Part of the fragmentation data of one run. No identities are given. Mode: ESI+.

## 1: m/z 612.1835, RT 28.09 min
<peaks>
221.0813 5
222.0250 3
223.1050 3
267.0358 3
281.0561 4
283.0209 4
285.1180 1
355.0993 60
356.1041 37
357.1239 100
358.1335 2
371.1335 2
372.1857 2
373.1347 7
417.0149 2
579.2468 8
594.8514 10
595.5173 7
</peaks>

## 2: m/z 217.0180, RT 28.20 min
<peaks>
83.0949 3
111.0588 8
114.9009 3
118.0148 2
128.9821 6
129.9042 3
134.9002 2
143.1526 9
147.1056 4
155.0174 39
157.0534 51
161.0522 7
172.9826 100
174.0770 5
176.0495 2
189.1518 12
199.0405 70
208.1477 5
</peaks>

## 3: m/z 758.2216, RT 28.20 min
<peaks>
147.0660 5
149.0450 20
184.0735 100
207.0326 5
221.0849 23
225.0430 9
239.0957 6
281.0514 52
285.0074 3
295.1038 4
299.0621 34
341.0178 28
344.9746 3
355.0704 28
359.0287 23
415.0372 33
429.0893 17
503.1092 7
</peaks>

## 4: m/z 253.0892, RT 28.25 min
<peaks>
111.1518 9
123.0636 10
137.1039 11
138.1235 9
151.0526 13
155.0931 8
156.1284 8
175.0375 8
176.9814 12
181.0724 9
193.1356 43
195.0882 35
197.1430 19
210.2556 15
211.0680 57
217.1360 22
235.1494 100
236.2031 22
</peaks>

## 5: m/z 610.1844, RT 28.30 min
<peaks>
147.0656 5
149.0449 13
167.0553 2
171.1384 2
221.0845 30
225.0429 2
227.2007 2
239.0952 9
266.9990 10
281.0514 20
285.0099 20
299.0619 13
326.9661 2
344.9768 3
355.0703 100
400.9850 14
415.0370 10
418.9955 4
</peaks>

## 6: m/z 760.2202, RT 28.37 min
<peaks>
183.9680 100
281.0811 29
282.0720 8
283.0953 19
299.0594 6
300.0085 4
340.9137 7
343.2340 4
355.1108 5
356.0499 4
429.1382 14
430.0339 5
431.1396 18
503.1141 13
504.2742 18
505.1122 36
742.5158 4
743.5913 10
</peaks>

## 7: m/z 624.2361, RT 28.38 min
<peaks>
121.9339 2
128.9532 3
147.0660 11
149.0450 37
207.0324 26
209.0122 6
221.0847 100
225.0434 60
239.0951 27
278.1209 2
281.0515 28
295.1035 27
299.0620 22
355.0706 9
369.1216 7
412.1113 2
494.1980 2
574.2264 2
</peaks>

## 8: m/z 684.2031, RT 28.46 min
<peaks>
147.0657 8
149.0450 25
207.0329 9
221.0847 45
223.0638 6
225.0433 25
239.0953 12
266.9993 8
281.0515 19
285.0098 17
299.0621 12
341.0181 100
355.0705 65
359.0289 73
400.9852 16
418.9966 4
429.0889 39
475.0030 7
</peaks>

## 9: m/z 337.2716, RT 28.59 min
<peaks>
95.1257 4
123.1153 4
128.8620 3
151.0844 4
189.1865 2
193.2494 2
211.2128 3
217.1411 3
236.2469 3
263.2190 3
277.3219 8
279.1577 6
281.1808 3
296.2402 3
301.3469 5
309.2969 3
320.3818 4
337.2766 100
</peaks>

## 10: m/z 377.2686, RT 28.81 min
<peaks>
95.0863 5
109.0620 4
126.9914 4
128.9536 38
132.8322 4
149.0233 37
206.9773 9
314.1265 5
377.2657 100
</peaks>

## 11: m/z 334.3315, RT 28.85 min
<peaks>
97.0847 11
165.1766 14
191.1020 16
198.2531 10
210.2595 10
212.1986 11
224.2291 16
246.2952 14
250.3109 10
252.2895 15
264.2518 18
274.9398 20
287.1579 12
293.3075 10
299.3305 25
316.3636 49
317.3854 100
325.7126 11
</peaks>

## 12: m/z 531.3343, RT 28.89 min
<peaks>
261.1673 11
410.3591 18
429.2117 8
431.4484 8
447.1248 21
452.3469 8
454.3741 10
457.3495 17
471.3452 11
472.3994 14
473.4717 10
474.4532 8
475.3376 24
485.4388 9
489.2857 10
495.5915 13
513.5108 100
514.5225 17
</peaks>

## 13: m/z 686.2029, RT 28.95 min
<peaks>
149.0449 48
221.0844 58
223.0796 17
225.0432 35
239.0951 21
281.0522 19
341.0178 85
342.0184 42
343.0157 100
355.0707 61
356.0708 33
357.0679 62
359.0286 65
360.0285 33
361.0266 72
402.9828 20
429.0878 22
431.0868 49
</peaks>

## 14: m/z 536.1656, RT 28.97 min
<peaks>
96.0861 3
104.1062 3
147.0655 15
149.0450 47
167.0555 8
221.0848 12
223.0638 9
225.0407 4
239.0948 4
281.0513 100
299.0620 72
326.9651 13
341.0190 17
344.9776 16
359.0289 7
395.3518 22
415.0370 49
477.6957 3
</peaks>

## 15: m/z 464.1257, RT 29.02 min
<peaks>
94.9497 69
128.9539 100
139.8907 70
227.7390 60
284.7395 77
308.7600 69
330.8239 68
424.6728 70
445.4019 92
</peaks>

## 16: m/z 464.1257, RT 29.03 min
<peaks>
151.1372 9
209.2163 9
223.2044 8
239.1454 14
277.2929 10
279.2778 10
321.3235 7
331.2552 8
347.3333 8
379.2500 10
404.3420 14
405.3514 7
419.4860 8
427.5042 8
428.4168 13
445.5067 100
446.4245 93
447.4153 62
</peaks>

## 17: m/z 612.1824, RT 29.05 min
<peaks>
149.0449 20
221.0847 32
222.0853 9
223.0809 13
239.0952 8
266.9987 9
281.0514 17
283.0491 14
285.0095 17
286.0096 8
287.0067 13
299.0617 10
301.0594 11
355.0704 64
356.0707 35
357.0679 100
402.9823 16
417.0363 12
</peaks>

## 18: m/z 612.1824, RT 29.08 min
<peaks>
221.0020 4
223.0536 2
281.0231 5
282.1192 2
283.0112 3
298.9411 2
355.0355 55
356.0480 33
357.0423 100
371.1548 3
372.1294 3
373.1488 5
417.0519 2
491.1306 1
579.1028 10
593.5770 2
594.5729 6
595.2479 6
</peaks>

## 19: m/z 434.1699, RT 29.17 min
<peaks>
98.9841 33
128.9533 6
149.8781 3
163.0608 12
181.0735 3
187.2394 4
210.9502 9
237.0796 100
241.9068 4
290.0710 4
339.3219 5
394.0542 3
416.3713 3
</peaks>

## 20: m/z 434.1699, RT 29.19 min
<peaks>
99.0577 2
234.9024 2
237.0295 33
320.8783 5
321.9879 4
322.8727 9
324.9693 3
331.8043 2
346.0719 2
348.9109 3
374.3175 2
375.1949 3
385.0816 100
386.0309 2
389.3863 2
399.2051 2
416.2415 15
417.1360 32
</peaks>

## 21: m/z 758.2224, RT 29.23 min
<peaks>
147.0656 13
149.0450 42
167.0556 6
184.0735 100
207.0321 7
221.0845 33
225.0431 19
239.0947 12
281.0514 81
285.0100 8
299.0622 51
326.9658 10
341.0182 55
344.9766 11
355.0705 34
359.0290 38
415.0371 44
429.0900 10
</peaks>

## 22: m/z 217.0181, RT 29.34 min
<peaks>
105.0839 2
111.0853 10
114.1042 5
115.0824 7
141.1193 2
155.1736 63
157.0739 47
157.9694 8
159.0682 2
160.9812 7
171.1981 3
173.1381 63
173.9051 5
175.1727 6
185.1825 3
189.0103 5
199.0884 100
200.1493 2
</peaks>

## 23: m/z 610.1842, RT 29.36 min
<peaks>
147.0659 4
149.0450 13
167.0557 2
221.0847 31
225.0430 2
239.0952 10
266.9992 11
281.0515 20
285.0099 22
299.0622 13
311.2940 2
326.9660 3
344.9770 3
355.0704 100
400.9850 14
415.0373 10
418.9957 5
489.0554 2
</peaks>

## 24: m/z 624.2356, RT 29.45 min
<peaks>
128.9548 2
147.0659 9
149.0448 36
167.0560 4
171.1389 2
207.0322 20
209.0111 4
221.0844 100
225.0431 63
239.0948 31
281.0508 29
285.0115 3
295.1031 30
299.0619 17
341.0161 3
355.0712 8
359.0310 2
369.1225 7
</peaks>

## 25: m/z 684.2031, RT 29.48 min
<peaks>
147.0658 10
149.0450 25
207.0328 9
221.0847 46
223.0638 8
225.0433 28
239.0955 13
266.9995 9
281.0516 18
285.0098 18
299.0623 11
341.0181 100
355.0705 69
359.0290 77
400.9851 16
418.9950 4
429.0888 41
475.0032 6
</peaks>

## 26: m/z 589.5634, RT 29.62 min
<peaks>
306.1891 100
311.3046 13
417.3442 12
445.4171 13
446.3789 12
451.4331 16
485.5829 27
491.3376 11
503.2618 11
505.1535 19
513.5436 13
529.3965 43
531.5953 20
545.5856 16
571.3710 85
572.3178 38
573.4557 38
580.9990 14
</peaks>

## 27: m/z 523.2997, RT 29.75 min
<peaks>
115.0722 2
117.0030 17
167.1136 2
193.1097 12
221.0751 13
247.1151 2
297.2036 4
309.2318 9
323.1674 3
325.2493 46
400.3516 4
401.2698 100
419.2673 2
439.3289 2
463.2451 4
465.3085 2
505.4986 9
506.3861 2
</peaks>

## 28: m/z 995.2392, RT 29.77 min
<peaks>
573.6851 15
638.7888 18
639.4399 35
675.6760 13
730.7818 14
809.1004 15
812.7571 17
818.2616 17
841.5489 25
875.7447 27
898.8078 19
903.7116 13
910.7885 99
936.0334 17
951.1631 16
951.9818 17
977.0456 31
977.9360 100
</peaks>

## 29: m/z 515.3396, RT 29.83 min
<peaks>
164.9644 3
239.1657 3
289.1709 3
389.3612 4
391.2881 5
411.4390 3
427.3940 6
429.9402 4
431.1910 4
441.2971 24
455.2959 9
456.2922 3
459.3173 100
473.6693 4
479.4467 3
497.5357 24
498.4093 13
506.9341 4
</peaks>

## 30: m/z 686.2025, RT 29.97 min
<peaks>
149.0449 50
221.0844 64
223.0797 20
225.0430 39
239.0953 21
281.0517 25
341.0176 98
342.0179 53
343.0157 100
355.0702 57
356.0700 36
357.0679 66
359.0287 66
360.0282 35
361.0261 75
402.9825 20
429.0890 23
431.0875 50
</peaks>

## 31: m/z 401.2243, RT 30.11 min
<peaks>
201.1889 3
233.2317 2
269.1003 2
279.2560 2
289.2541 2
300.3752 3
301.2920 2
311.3162 6
327.2713 2
343.3289 4
345.1817 100
346.2359 17
355.4074 6
359.4077 2
365.3055 4
383.3102 28
384.3149 11
392.9922 8
</peaks>

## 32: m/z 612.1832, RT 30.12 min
<peaks>
149.0451 23
221.0844 31
222.0856 9
223.0812 13
239.0958 9
266.9990 10
281.0518 17
282.0514 8
283.0485 14
285.0098 19
287.0071 14
299.0629 13
301.0593 10
355.0705 65
356.0707 37
357.0679 100
402.9830 17
417.0356 11
</peaks>

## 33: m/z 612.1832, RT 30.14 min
<peaks>
221.1166 6
222.1868 2
223.1276 3
267.0517 2
281.0664 4
282.0342 2
283.0005 4
355.0682 49
356.1086 37
357.0817 100
358.1780 2
371.3545 2
372.2351 2
373.1365 5
579.1729 10
593.6032 2
594.5447 3
595.4004 9
</peaks>

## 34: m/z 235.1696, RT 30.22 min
<peaks>
95.0559 11
109.0963 10
113.0593 9
122.9903 8
128.9298 13
139.0396 5
151.0619 20
157.1605 5
163.1097 8
165.1955 5
176.1920 3
177.0195 3
179.0228 55
193.0475 83
194.0881 10
207.1422 7
217.0999 100
218.9500 3
</peaks>

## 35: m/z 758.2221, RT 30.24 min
<peaks>
147.0661 10
149.0450 39
167.0553 6
184.0735 100
207.0327 5
221.0845 33
225.0437 14
239.0950 11
281.0515 70
285.0100 8
299.0621 52
326.9665 8
341.0179 53
344.9755 9
355.0703 35
359.0289 37
415.0373 47
429.0881 10
</peaks>

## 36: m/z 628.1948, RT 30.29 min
<peaks>
223.0650 87
225.0579 15
286.2717 15
341.3182 29
355.1419 35
371.1002 100
372.1945 11
445.1676 58
540.2779 17
543.1389 19
544.0430 12
565.4716 14
570.4578 10
583.8224 18
593.2941 39
609.5740 18
610.7112 75
611.4881 80
</peaks>

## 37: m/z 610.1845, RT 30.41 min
<peaks>
147.0659 4
149.0451 14
167.0562 1
221.0847 30
225.0438 2
239.0955 9
266.9993 12
281.0515 20
285.0100 19
299.0623 13
326.9657 2
341.0177 1
344.9773 3
355.0705 100
400.9852 15
415.0374 10
418.9948 4
489.0584 2
</peaks>

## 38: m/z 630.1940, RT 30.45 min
<peaks>
183.9935 11
341.3015 12
347.4157 15
371.2448 27
372.0729 20
373.2055 14
447.2568 18
455.2909 14
523.1807 12
545.2320 17
546.1155 23
570.3543 13
581.0246 12
595.2966 14
608.2560 12
611.3472 21
612.6013 100
613.5110 45
</peaks>

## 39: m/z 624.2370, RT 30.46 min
<peaks>
128.9537 2
147.0657 9
149.0449 33
167.0558 5
207.0326 19
209.0113 4
221.0846 100
225.0431 51
239.0951 32
281.0515 29
290.0810 2
295.1034 31
299.0623 17
302.7797 2
355.0691 7
369.1219 10
479.7470 2
503.4259 2
</peaks>

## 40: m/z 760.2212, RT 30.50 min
<peaks>
183.9664 100
185.0779 3
281.0523 22
282.0820 9
283.0153 13
298.9602 6
301.1560 3
340.9809 3
343.0410 5
429.1212 9
430.1324 9
431.0878 16
503.1653 15
504.1417 16
505.1249 28
675.2715 4
742.6861 9
743.4939 6
</peaks>

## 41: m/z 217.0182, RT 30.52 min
<peaks>
54.9320 2
93.0268 3
111.0233 21
114.1327 2
115.0385 3
129.0230 11
154.9828 81
157.0145 54
160.1328 3
161.0889 5
171.9550 3
173.0228 100
175.0720 6
175.9532 4
183.1569 3
188.9561 14
199.0216 86
200.0846 5
</peaks>

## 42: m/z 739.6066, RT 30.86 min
<peaks>
329.3934 43
330.3016 22
371.0880 26
433.5015 22
455.2909 35
639.6453 19
641.4903 19
653.5992 18
654.6068 25
666.7883 18
679.6562 20
680.6574 22
686.0024 21
688.8888 18
695.1672 34
703.6113 100
721.6964 66
722.5464 42
</peaks>

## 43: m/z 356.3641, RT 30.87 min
<peaks>
111.1526 16
119.0756 11
130.0853 13
219.1009 16
266.9987 21
268.0001 61
268.9976 26
285.0103 42
286.0101 99
287.0076 53
295.3004 100
316.8590 28
338.3432 61
</peaks>

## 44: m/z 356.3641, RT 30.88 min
<peaks>
137.1291 6
209.1231 5
267.0600 11
268.0196 32
269.0905 31
282.2407 7
283.1907 5
285.9950 8
286.9361 7
298.2136 9
300.3350 8
311.3345 13
312.3804 10
314.2634 5
320.6866 5
338.3774 100
339.3770 26
340.2536 6
</peaks>

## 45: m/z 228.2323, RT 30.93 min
<peaks>
96.0657 7
97.1125 15
116.1044 9
128.1166 28
129.0975 14
150.0653 7
154.1267 23
167.1932 13
168.1650 40
171.0686 21
183.2249 7
186.1807 27
192.2320 18
193.1860 35
201.2249 10
210.1917 73
211.1425 100
211.7852 14
</peaks>

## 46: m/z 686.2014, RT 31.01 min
<peaks>
149.0451 26
221.0845 54
222.0845 14
223.0806 18
225.0436 34
281.0509 19
341.0183 76
342.0183 38
343.0157 69
355.0704 66
356.0712 31
357.0685 67
359.0290 52
360.0302 26
361.0263 57
429.0892 46
430.0901 35
431.0877 100
</peaks>

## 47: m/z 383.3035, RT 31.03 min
<peaks>
95.0850 3
156.8307 1
182.0301 2
196.2338 1
252.8787 1
319.3980 2
323.2264 37
324.2294 3
327.0775 2
341.2361 10
344.1277 2
353.1449 2
354.3777 2
355.3766 20
365.3213 2
383.3012 100
</peaks>

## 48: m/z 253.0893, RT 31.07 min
<peaks>
109.1254 9
122.9966 6
137.0843 6
151.0745 11
165.1091 7
169.0537 17
175.0709 8
183.1335 13
191.1784 5
193.0483 53
195.0932 38
206.2565 8
207.2210 11
211.0510 75
217.2700 18
225.1377 7
235.1373 100
236.2260 12
</peaks>

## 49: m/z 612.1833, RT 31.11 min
<peaks>
149.0452 23
221.0849 34
222.0853 8
223.0816 16
239.0952 10
266.9995 9
281.0516 16
283.0491 14
285.0099 18
286.0107 7
287.0071 14
299.0626 10
301.0591 9
355.0708 62
356.0712 41
357.0684 100
402.9845 17
417.0345 12
</peaks>

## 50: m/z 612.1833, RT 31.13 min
<peaks>
221.0211 6
222.0137 2
280.9884 4
282.0110 2
283.0442 2
355.0317 54
356.0338 40
357.0241 100
371.1174 3
372.1211 2
373.1037 6
417.0085 3
491.1466 2
554.5029 2
579.0530 10
593.4979 2
594.8686 10
595.6247 4
</peaks>

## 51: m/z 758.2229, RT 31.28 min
<peaks>
147.0659 12
149.0450 40
167.0554 5
184.0735 100
207.0331 5
221.0847 30
225.0432 13
239.0956 10
281.0513 62
285.0106 7
299.0620 41
326.9653 8
341.0180 47
344.9768 9
355.0706 27
359.0290 31
415.0371 34
429.0880 9
</peaks>

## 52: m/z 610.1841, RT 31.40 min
<peaks>
147.0657 4
149.0450 13
167.0552 2
221.0845 30
225.0431 2
239.0951 9
266.9992 11
281.0513 20
285.0099 21
299.0620 13
326.9655 3
344.9766 4
355.0703 100
400.9847 14
415.0372 10
418.9955 5
489.0547 2
</peaks>

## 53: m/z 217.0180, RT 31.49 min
<peaks>
55.0866 2
109.1376 2
111.1125 7
114.0689 2
114.9648 8
130.1244 4
135.1748 2
147.1939 2
155.0394 89
157.1684 83
158.1778 17
160.9451 2
171.1960 2
173.0992 100
175.1355 16
189.0849 10
199.0894 89
200.1156 2
</peaks>

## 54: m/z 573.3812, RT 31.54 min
<peaks>
195.0513 9
447.2660 11
452.4174 23
485.6502 10
487.6865 21
488.4765 29
489.3312 12
511.4071 14
513.3956 46
515.4115 55
517.3873 12
527.8444 14
528.5136 10
529.5084 17
552.0037 10
555.4722 100
556.4781 69
557.3298 10
</peaks>

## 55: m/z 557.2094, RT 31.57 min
<peaks>
183.0328 13
339.9589 11
472.1740 3
521.2306 1
536.9827 2
538.5090 7
540.0732 100
</peaks>

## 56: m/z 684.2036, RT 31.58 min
<peaks>
147.0657 8
149.0450 26
207.0327 10
221.0846 47
223.0641 7
225.0432 28
239.0954 14
266.9991 8
281.0514 19
285.0098 18
299.0620 12
341.0179 100
355.0703 68
359.0288 73
400.9849 16
418.9935 4
429.0887 39
475.0030 8
</peaks>

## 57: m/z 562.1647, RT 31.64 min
<peaks>
165.0280 6
270.2202 5
355.3566 5
361.3094 54
362.3726 15
421.4522 19
443.5123 8
460.5499 6
473.2203 8
498.6004 7
500.5250 5
502.5180 10
516.2408 61
517.3696 100
540.1158 4
543.4285 21
544.4092 87
545.3648 19
</peaks>

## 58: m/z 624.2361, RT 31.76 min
<peaks>
128.9535 3
147.0660 12
149.0448 35
167.0557 5
207.0327 20
209.0112 4
221.0845 100
225.0433 60
239.0950 34
281.0513 29
295.1034 37
299.0627 21
313.1124 3
341.0157 3
355.0703 5
359.0278 3
369.1225 12
437.3024 2
</peaks>

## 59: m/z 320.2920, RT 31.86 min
<peaks>
95.1022 11
123.0547 17
124.0793 16
137.0821 16
150.1251 17
165.1575 17
176.9642 21
180.1647 16
203.1646 13
209.0315 12
234.9695 31
250.2599 29
260.1933 11
263.2564 15
274.2418 21
278.0465 23
302.2692 100
303.1430 81
</peaks>

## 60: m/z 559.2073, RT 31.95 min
<peaks>
183.1705 8
185.1423 4
341.2394 5
447.1331 4
473.5717 3
481.3901 5
497.3485 4
498.4639 5
499.4034 20
500.4760 16
501.4624 6
513.4991 4
515.5338 4
523.4651 4
540.5835 12
541.9641 100
543.3559 4
550.3795 5
</peaks>

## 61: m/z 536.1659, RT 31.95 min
<peaks>
104.1068 64
125.0000 8
147.0657 13
149.0449 50
167.0555 5
181.0261 19
184.0734 31
221.0850 12
223.0640 11
239.0959 4
240.0997 34
281.0512 100
299.0619 66
326.9652 11
341.0180 14
344.9762 20
359.0285 14
415.0367 41
</peaks>

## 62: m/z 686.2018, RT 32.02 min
<peaks>
149.0449 47
221.0846 72
223.0801 25
225.0431 39
281.0509 20
285.0093 20
341.0176 95
342.0183 53
343.0155 100
355.0702 62
356.0718 37
357.0679 64
359.0289 70
360.0290 33
361.0266 77
402.9825 21
429.0888 23
431.0873 53
</peaks>

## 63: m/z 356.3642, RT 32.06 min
<peaks>
128.9535 100
133.8613 24
154.8757 24
169.8765 23
188.1355 23
268.9926 28
284.2965 28
285.0083 41
286.0103 77
287.0098 48
295.3000 55
326.3446 28
338.3435 61
</peaks>

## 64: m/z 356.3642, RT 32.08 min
<peaks>
97.0751 8
200.0772 6
219.1405 6
243.1683 12
267.1285 12
268.0506 17
269.0381 6
275.0964 6
285.0650 12
292.9967 6
300.3058 6
311.2888 15
312.2844 7
314.2997 6
320.1495 9
326.2965 16
338.3702 100
339.2781 25
</peaks>

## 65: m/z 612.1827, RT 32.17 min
<peaks>
149.0448 22
221.0844 35
222.0850 9
223.0807 13
239.0949 12
266.9991 10
281.0512 16
283.0489 16
285.0103 17
287.0075 13
299.0618 10
301.0594 10
355.0701 62
356.0704 35
357.0677 100
400.9832 10
402.9826 16
417.0355 14
</peaks>

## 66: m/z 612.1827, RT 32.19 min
<peaks>
221.0970 4
222.1061 3
223.1586 3
281.0898 6
282.1621 2
283.0527 3
355.0989 52
356.1265 38
357.1010 100
358.0787 2
371.2481 3
372.1974 2
373.2281 5
417.1976 2
527.2517 2
579.1445 7
594.8212 3
595.4696 5
</peaks>

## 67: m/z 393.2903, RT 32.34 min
<peaks>
113.0441 34
114.1348 23
115.1304 7
148.9652 82
149.9559 71
151.0016 51
167.0952 17
168.1421 14
169.0189 13
261.1484 6
262.1768 13
263.1703 12
279.2227 14
280.1968 69
281.1667 100
335.4145 13
375.3717 30
376.3240 17
</peaks>

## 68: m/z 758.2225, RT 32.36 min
<peaks>
147.0653 10
149.0448 41
184.0734 100
207.0322 7
221.0844 29
225.0430 18
239.0949 7
266.9997 6
281.0511 65
285.0103 6
299.0619 46
326.9655 6
341.0178 41
344.9761 10
355.0701 27
359.0290 33
415.0369 32
429.0875 7
</peaks>

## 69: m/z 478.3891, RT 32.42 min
<peaks>
237.1711 10
361.1298 13
391.3174 23
393.0069 28
402.1759 8
419.3463 8
421.0987 12
432.4865 14
433.6954 39
434.3529 11
435.1094 15
442.8127 8
447.4687 9
456.1536 9
460.3755 100
461.4015 82
466.9828 11
478.3831 89
</peaks>

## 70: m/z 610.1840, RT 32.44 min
<peaks>
147.0656 4
149.0449 13
167.0557 2
221.0845 31
225.0429 2
239.0951 10
266.9993 10
281.0513 19
285.0099 22
299.0620 14
326.9657 2
344.9769 3
355.0702 100
400.9846 14
415.0371 12
418.9958 4
489.0563 3
</peaks>

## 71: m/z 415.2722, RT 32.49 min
<peaks>
171.0054 3
172.0095 1
189.0159 5
190.0195 4
301.1412 15
302.1446 36
303.1471 15
415.2725 100
</peaks>

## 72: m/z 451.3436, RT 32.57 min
<peaks>
165.1952 6
209.2137 4
283.0920 5
297.2485 4
315.2665 6
333.3056 12
337.2950 6
366.0250 12
367.0512 14
369.2845 5
389.1030 4
390.7805 7
392.1895 24
405.3849 6
406.7605 8
415.4255 17
433.3790 100
434.3026 21
</peaks>

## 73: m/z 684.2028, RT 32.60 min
<peaks>
147.0657 9
149.0450 28
207.0325 11
221.0846 46
223.0637 7
225.0434 28
239.0953 14
266.9992 9
281.0515 17
285.0100 18
299.0616 12
341.0180 100
355.0705 65
359.0290 74
400.9848 15
418.9954 5
429.0888 41
475.0032 7
</peaks>

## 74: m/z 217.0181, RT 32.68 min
<peaks>
58.9435 2
97.0981 7
109.9884 2
111.0485 16
114.9664 4
121.1121 5
128.9365 4
130.0217 11
143.0258 2
145.0381 3
155.0586 100
157.0423 54
158.0818 9
173.0633 87
175.1742 10
189.2093 7
199.0232 71
200.1693 8
</peaks>

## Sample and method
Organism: Homo sapiens
Acquired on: LTQ Orbitrap Velos
Treatment: MERS-CoV delta16 mutant infection
Method: lipidomics, positive mode
Material: Calu-3 2B4 cells
Time: 0 hours
Project: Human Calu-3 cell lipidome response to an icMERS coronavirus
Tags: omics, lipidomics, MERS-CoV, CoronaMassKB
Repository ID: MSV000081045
